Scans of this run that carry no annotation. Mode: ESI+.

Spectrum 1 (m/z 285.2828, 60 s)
m=215.200 i=56 | m=201.188 i=47 | m=187.169 i=66 | m=153.127 i=52 | m=135.116 i=54 | m=131.103 i=75 | m=117.089 i=65 | m=109.099 i=66 | m=103.074 i=100 | m=101.058 i=48

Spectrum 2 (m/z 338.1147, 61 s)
m=338.111 i=100 | m=299.287 i=25 | m=294.726 i=17 | m=293.175 i=20 | m=256.893 i=17 | m=210.039 i=17 | m=156.081 i=15

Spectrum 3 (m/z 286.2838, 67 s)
m=229.216 i=58 | m=215.201 i=48 | m=187.167 i=54 | m=173.150 i=51 | m=163.146 i=73 | m=139.110 i=72 | m=135.116 i=100 | m=126.099 i=51 | m=103.074 i=89 | m=95.085 i=44

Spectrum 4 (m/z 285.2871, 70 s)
m=243.233 i=100 | m=219.196 i=51 | m=201.184 i=56 | m=167.142 i=50 | m=143.102 i=47 | m=139.113 i=69 | m=135.113 i=53 | m=117.089 i=49 | m=103.077 i=58 | m=97.100 i=85

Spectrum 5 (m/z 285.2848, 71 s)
m=265.277 i=48 | m=265.250 i=52 | m=243.230 i=83 | m=229.214 i=82 | m=209.003 i=46 | m=201.183 i=49 | m=163.148 i=52 | m=159.135 i=54 | m=109.105 i=45 | m=103.075 i=100

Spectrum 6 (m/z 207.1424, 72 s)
m=205.098 i=10 | m=189.074 i=17 | m=188.069 i=100 | m=170.054 i=19 | m=146.058 i=62 | m=143.072 i=13 | m=132.082 i=17 | m=117.057 i=18 | m=116.051 i=10 | m=115.049 i=18

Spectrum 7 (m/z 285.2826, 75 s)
m=229.209 i=41 | m=215.198 i=38 | m=177.163 i=26 | m=173.154 i=35 | m=163.145 i=45 | m=145.122 i=25 | m=135.116 i=43 | m=131.105 i=53 | m=129.090 i=25 | m=103.075 i=100

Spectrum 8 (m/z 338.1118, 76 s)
m=318.258 i=96 | m=313.210 i=83 | m=281.178 i=96 | m=269.008 i=100 | m=263.977 i=79 | m=257.245 i=67 | m=227.030 i=79 | m=177.097 i=92 | m=155.061 i=79 | m=113.994 i=100

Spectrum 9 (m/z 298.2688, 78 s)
m=276.260 i=7 | m=275.256 i=38 | m=259.253 i=9 | m=258.246 i=34 | m=257.245 i=100 | m=257.205 i=7 | m=241.007 i=6 | m=239.240 i=10 | m=237.217 i=6 | m=187.172 i=7

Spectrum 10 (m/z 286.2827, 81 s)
m=286.280 i=100 | m=229.210 i=66 | m=209.184 i=71 | m=201.185 i=81 | m=187.167 i=73 | m=173.150 i=68 | m=163.145 i=71 | m=121.100 i=75 | m=117.091 i=68 | m=103.074 i=97

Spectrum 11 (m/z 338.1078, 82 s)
m=338.107 i=100 | m=314.136 i=22 | m=313.143 i=36 | m=313.038 i=22 | m=257.249 i=31 | m=203.139 i=21 | m=183.102 i=39 | m=182.074 i=24 | m=169.055 i=23 | m=121.071 i=26

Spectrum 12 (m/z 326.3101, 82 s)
m=304.290 i=5 | m=304.264 i=4 | m=303.290 i=17 | m=287.284 i=5 | m=286.279 i=10 | m=285.277 i=100 | m=267.265 i=21 | m=249.257 i=5 | m=177.161 i=5 | m=111.119 i=5

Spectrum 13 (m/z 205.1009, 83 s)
m=189.072 i=22 | m=188.070 i=100 | m=146.059 i=34 | m=144.079 i=16 | m=143.071 i=12 | m=132.079 i=10 | m=118.064 i=20 | m=117.057 i=16 | m=115.052 i=17 | m=91.055 i=8

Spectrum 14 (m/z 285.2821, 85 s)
m=247.239 i=75 | m=229.214 i=67 | m=215.198 i=74 | m=187.166 i=47 | m=164.153 i=81 | m=159.137 i=51 | m=153.128 i=100 | m=135.115 i=84 | m=111.079 i=80 | m=103.074 i=76

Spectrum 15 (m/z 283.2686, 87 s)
m=265.251 i=43 | m=247.237 i=54 | m=243.231 i=62 | m=229.212 i=61 | m=201.182 i=71 | m=129.093 i=48 | m=124.113 i=39 | m=117.093 i=93 | m=111.119 i=43 | m=103.073 i=100

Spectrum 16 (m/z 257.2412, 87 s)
m=173.153 i=26 | m=159.139 i=28 | m=149.132 i=28 | m=139.106 i=28 | m=135.116 i=31 | m=131.105 i=37 | m=117.088 i=28 | m=109.098 i=30 | m=103.075 i=100 | m=101.059 i=44

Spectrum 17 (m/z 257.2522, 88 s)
m=159.135 i=71 | m=145.118 i=60 | m=140.114 i=54 | m=135.117 i=73 | m=131.105 i=81 | m=117.090 i=100 | m=111.117 i=67 | m=111.077 i=71 | m=104.073 i=50 | m=97.101 i=56

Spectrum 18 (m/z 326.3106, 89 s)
m=303.290 i=15 | m=286.280 i=13 | m=285.276 i=100 | m=268.265 i=8 | m=267.266 i=11 | m=167.173 i=5 | m=125.099 i=6 | m=121.100 i=5 | m=98.103 i=5 | m=97.101 i=7

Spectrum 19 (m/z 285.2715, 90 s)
m=265.248 i=61 | m=243.230 i=62 | m=181.158 i=61 | m=173.150 i=61 | m=153.129 i=62 | m=135.114 i=94 | m=125.094 i=96 | m=121.098 i=58 | m=111.080 i=58 | m=103.073 i=100

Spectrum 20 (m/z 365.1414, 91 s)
m=363.239 i=76 | m=363.137 i=100 | m=341.190 i=88 | m=327.169 i=92 | m=325.176 i=80 | m=315.279 i=76 | m=309.072 i=76 | m=250.094 i=100 | m=210.083 i=96 | m=205.076 i=76

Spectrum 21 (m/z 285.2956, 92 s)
m=215.199 i=92 | m=205.198 i=67 | m=187.171 i=60 | m=181.154 i=57 | m=177.164 i=70 | m=173.151 i=47 | m=159.135 i=93 | m=139.108 i=60 | m=137.132 i=45 | m=103.076 i=100

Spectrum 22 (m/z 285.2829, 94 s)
m=247.244 i=37 | m=243.223 i=37 | m=167.142 i=33 | m=149.130 i=42 | m=139.109 i=44 | m=125.096 i=32 | m=121.098 i=43 | m=117.092 i=52 | m=111.080 i=51 | m=103.076 i=100

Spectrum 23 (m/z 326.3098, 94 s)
m=304.289 i=10 | m=303.286 i=16 | m=286.280 i=34 | m=285.276 i=100 | m=267.266 i=19 | m=201.185 i=10 | m=151.146 i=6 | m=141.163 i=9 | m=111.079 i=5 | m=109.099 i=11

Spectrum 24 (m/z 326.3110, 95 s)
m=303.287 i=10 | m=287.283 i=8 | m=286.279 i=39 | m=285.277 i=100 | m=268.263 i=12 | m=267.267 i=20 | m=265.251 i=9 | m=191.178 i=9 | m=139.114 i=9 | m=123.116 i=9

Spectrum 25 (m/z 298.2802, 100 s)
m=275.258 i=30 | m=258.249 i=28 | m=257.246 i=100 | m=241.105 i=12 | m=239.235 i=19 | m=231.052 i=9 | m=175.145 i=9 | m=154.128 i=9 | m=109.102 i=9 | m=90.065 i=10

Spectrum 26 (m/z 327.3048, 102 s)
m=304.290 i=7 | m=303.288 i=30 | m=287.285 i=6 | m=286.280 i=31 | m=285.277 i=100 | m=268.268 i=7 | m=267.268 i=17 | m=230.225 i=7 | m=163.147 i=6 | m=125.095 i=7

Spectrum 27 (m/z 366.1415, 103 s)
m=366.136 i=100 | m=359.260 i=34 | m=333.202 i=29 | m=300.127 i=27 | m=285.272 i=24 | m=275.147 i=27 | m=252.793 i=30 | m=195.104 i=33 | m=156.074 i=33 | m=123.081 i=29

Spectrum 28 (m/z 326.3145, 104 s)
m=309.152 i=5 | m=303.292 i=8 | m=286.282 i=23 | m=285.277 i=100 | m=268.272 i=5 | m=267.267 i=14 | m=265.255 i=6 | m=249.255 i=7 | m=247.238 i=6 | m=109.098 i=5

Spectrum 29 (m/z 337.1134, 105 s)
m=335.223 i=91 | m=335.169 i=100 | m=321.223 i=69 | m=319.089 i=66 | m=313.150 i=75 | m=303.730 i=81 | m=291.181 i=69 | m=247.025 i=62 | m=183.101 i=72 | m=111.110 i=69

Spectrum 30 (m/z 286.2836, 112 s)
m=247.235 i=64 | m=243.226 i=66 | m=229.216 i=100 | m=201.183 i=74 | m=159.136 i=96 | m=139.111 i=64 | m=135.114 i=87 | m=129.092 i=60 | m=125.097 i=79 | m=97.102 i=77

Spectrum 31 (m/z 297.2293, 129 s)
m=283.175 i=12 | m=275.254 i=14 | m=258.248 i=20 | m=257.247 i=100 | m=239.236 i=29 | m=149.117 i=33 | m=145.123 i=9 | m=136.073 i=17 | m=131.105 i=16 | m=117.093 i=16

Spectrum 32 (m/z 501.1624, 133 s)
m=501.158 i=100 | m=322.065 i=8 | m=283.079 i=9 | m=227.102 i=8 | m=212.096 i=8 | m=195.088 i=7 | m=194.020 i=7 | m=157.017 i=7 | m=148.046 i=7 | m=137.057 i=13

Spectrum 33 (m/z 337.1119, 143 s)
m=320.212 i=77 | m=317.060 i=73 | m=300.020 i=73 | m=271.161 i=73 | m=234.139 i=80 | m=230.102 i=83 | m=205.087 i=93 | m=161.096 i=100 | m=121.040 i=87 | m=115.057 i=73

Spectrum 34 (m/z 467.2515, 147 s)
m=467.245 i=100 | m=462.728 i=10 | m=428.233 i=9 | m=389.702 i=11 | m=287.147 i=23 | m=283.698 i=8 | m=221.096 i=7 | m=171.096 i=7 | m=156.027 i=7 | m=139.052 i=8

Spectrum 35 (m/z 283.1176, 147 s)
m=281.134 i=64 | m=268.076 i=53 | m=265.142 i=82 | m=211.127 i=60 | m=211.090 i=53 | m=201.183 i=100 | m=186.034 i=58 | m=147.116 i=53 | m=121.091 i=53 | m=107.083 i=69

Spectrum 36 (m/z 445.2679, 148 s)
m=267.142 i=11 | m=266.148 i=28 | m=265.142 i=100 | m=247.131 i=18 | m=217.126 i=7 | m=199.109 i=9 | m=193.086 i=7 | m=159.076 i=10 | m=158.078 i=7 | m=145.081 i=8

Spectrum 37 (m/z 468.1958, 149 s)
m=468.189 i=100 | m=395.073 i=24 | m=384.074 i=24 | m=377.692 i=34 | m=255.093 i=24 | m=209.069 i=40 | m=168.108 i=29 | m=157.089 i=24 | m=124.111 i=24 | m=112.968 i=26

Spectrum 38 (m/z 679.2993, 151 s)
m=366.138 i=14 | m=365.134 i=19 | m=353.161 i=11 | m=352.145 i=36 | m=351.140 i=100 | m=348.127 i=10 | m=337.103 i=11 | m=306.118 i=8 | m=129.068 i=8 | m=128.015 i=10

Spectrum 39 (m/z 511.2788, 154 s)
m=511.273 i=100 | m=509.181 i=7 | m=475.236 i=7 | m=355.160 i=8 | m=332.151 i=7 | m=331.209 i=8 | m=267.150 i=18 | m=266.141 i=8 | m=223.102 i=7 | m=202.983 i=8

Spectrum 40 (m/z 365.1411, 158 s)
m=363.239 i=50 | m=345.046 i=60 | m=243.095 i=67 | m=234.121 i=71 | m=233.134 i=55 | m=232.181 i=50 | m=163.081 i=100 | m=138.008 i=50 | m=120.997 i=52 | m=105.036 i=48

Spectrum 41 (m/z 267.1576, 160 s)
m=267.155 i=100 | m=252.117 i=13 | m=250.115 i=20 | m=249.110 i=98 | m=221.118 i=12 | m=207.096 i=21 | m=131.083 i=10 | m=128.061 i=10 | m=120.082 i=11 | m=116.061 i=17

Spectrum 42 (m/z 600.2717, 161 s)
m=366.142 i=7 | m=268.125 i=24 | m=267.123 i=29 | m=257.134 i=19 | m=251.127 i=13 | m=250.113 i=12 | m=249.111 i=100 | m=231.100 i=9 | m=159.076 i=14 | m=157.077 i=8

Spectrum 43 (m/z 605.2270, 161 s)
m=605.220 i=100 | m=602.206 i=12 | m=367.111 i=8 | m=365.135 i=23 | m=297.038 i=8 | m=267.162 i=13 | m=265.138 i=8 | m=263.117 i=10 | m=251.117 i=8 | m=145.056 i=8

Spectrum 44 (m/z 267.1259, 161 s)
m=265.143 i=18 | m=250.116 i=19 | m=249.150 i=13 | m=249.111 i=100 | m=207.097 i=9 | m=187.077 i=10 | m=160.053 i=10 | m=141.068 i=13 | m=129.065 i=13 | m=115.053 i=13

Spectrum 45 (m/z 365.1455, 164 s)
m=363.130 i=90 | m=342.234 i=95 | m=325.216 i=95 | m=324.145 i=90 | m=280.226 i=100 | m=219.155 i=100 | m=173.127 i=100 | m=169.951 i=95 | m=165.083 i=100 | m=107.033 i=95

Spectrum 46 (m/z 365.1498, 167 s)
m=363.269 i=49 | m=363.191 i=62 | m=341.181 i=51 | m=326.705 i=53 | m=288.189 i=51 | m=263.045 i=51 | m=241.059 i=49 | m=167.069 i=100 | m=161.078 i=47 | m=137.059 i=56

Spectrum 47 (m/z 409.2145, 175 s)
m=363.207 i=22 | m=265.092 i=34 | m=247.083 i=100 | m=193.074 i=18 | m=157.051 i=14 | m=131.038 i=19 | m=129.020 i=13 | m=113.026 i=10 | m=111.012 i=13 | m=98.973 i=13

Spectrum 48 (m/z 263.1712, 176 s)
m=219.089 i=15 | m=217.048 i=5 | m=201.078 i=5 | m=183.109 i=9 | m=182.105 i=100 | m=175.062 i=5 | m=154.077 i=5 | m=145.015 i=5

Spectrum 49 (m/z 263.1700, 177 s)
m=245.138 i=16 | m=232.039 i=11 | m=227.127 i=15 | m=219.092 i=7 | m=217.054 i=12 | m=201.079 i=12 | m=184.101 i=15 | m=182.105 i=100 | m=154.072 i=12 | m=97.107 i=9

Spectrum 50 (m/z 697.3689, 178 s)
m=697.365 i=100 | m=661.143 i=9 | m=584.852 i=9 | m=413.720 i=10 | m=384.102 i=10 | m=351.219 i=13 | m=267.159 i=14 | m=211.998 i=9 | m=175.064 i=9 | m=133.099 i=11

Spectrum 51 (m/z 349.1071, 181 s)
m=349.102 i=14 | m=186.116 i=12 | m=185.113 i=100 | m=159.111 i=6

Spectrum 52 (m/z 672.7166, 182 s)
m=509.651 i=12 | m=509.148 i=16 | m=350.106 i=19 | m=349.103 i=100 | m=344.157 i=11 | m=337.087 i=10 | m=327.119 i=9 | m=309.112 i=10 | m=291.103 i=21 | m=211.074 i=8

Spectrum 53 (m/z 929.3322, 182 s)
m=605.211 i=20 | m=604.209 i=61 | m=603.203 i=100 | m=600.197 i=15 | m=441.149 i=15 | m=419.169 i=12 | m=352.180 i=13 | m=351.180 i=19 | m=349.157 i=12 | m=265.105 i=13

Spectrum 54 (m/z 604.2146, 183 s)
m=604.207 i=100 | m=568.623 i=16 | m=473.136 i=16 | m=442.106 i=14 | m=413.251 i=13 | m=293.124 i=13 | m=291.120 i=14 | m=207.091 i=13 | m=197.085 i=24 | m=166.121 i=13

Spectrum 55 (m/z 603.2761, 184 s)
m=417.157 i=12 | m=416.164 i=32 | m=415.162 i=100 | m=263.078 i=15 | m=249.811 i=6 | m=249.149 i=7 | m=246.068 i=8 | m=245.070 i=20 | m=227.057 i=25 | m=209.047 i=13

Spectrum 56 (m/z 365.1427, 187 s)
m=327.118 i=75 | m=309.155 i=94 | m=299.125 i=75 | m=267.165 i=72 | m=243.135 i=66 | m=243.091 i=69 | m=196.066 i=69 | m=165.057 i=100 | m=164.075 i=66 | m=99.078 i=66

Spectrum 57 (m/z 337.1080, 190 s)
m=335.179 i=100 | m=320.070 i=62 | m=302.176 i=91 | m=301.162 i=74 | m=290.055 i=68 | m=283.156 i=56 | m=273.182 i=56 | m=223.131 i=65 | m=215.953 i=62 | m=207.136 i=56

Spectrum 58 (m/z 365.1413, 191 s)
m=271.210 i=92 | m=267.127 i=88 | m=267.091 i=100 | m=259.170 i=88 | m=195.126 i=84 | m=174.098 i=96 | m=167.065 i=96 | m=166.103 i=88 | m=154.091 i=84 | m=125.021 i=84

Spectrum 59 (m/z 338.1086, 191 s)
m=336.197 i=97 | m=321.312 i=100 | m=281.085 i=59 | m=265.116 i=59 | m=229.099 i=54 | m=213.134 i=69 | m=173.099 i=54 | m=166.079 i=62 | m=139.108 i=56 | m=109.099 i=59

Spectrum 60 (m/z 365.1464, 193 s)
m=326.228 i=43 | m=309.086 i=49 | m=293.216 i=49 | m=293.172 i=43 | m=243.101 i=45 | m=236.931 i=51 | m=149.046 i=47 | m=147.116 i=49 | m=143.095 i=45 | m=137.056 i=100

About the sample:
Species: Homo sapiens
MS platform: maXis
Material: skin swab
Study: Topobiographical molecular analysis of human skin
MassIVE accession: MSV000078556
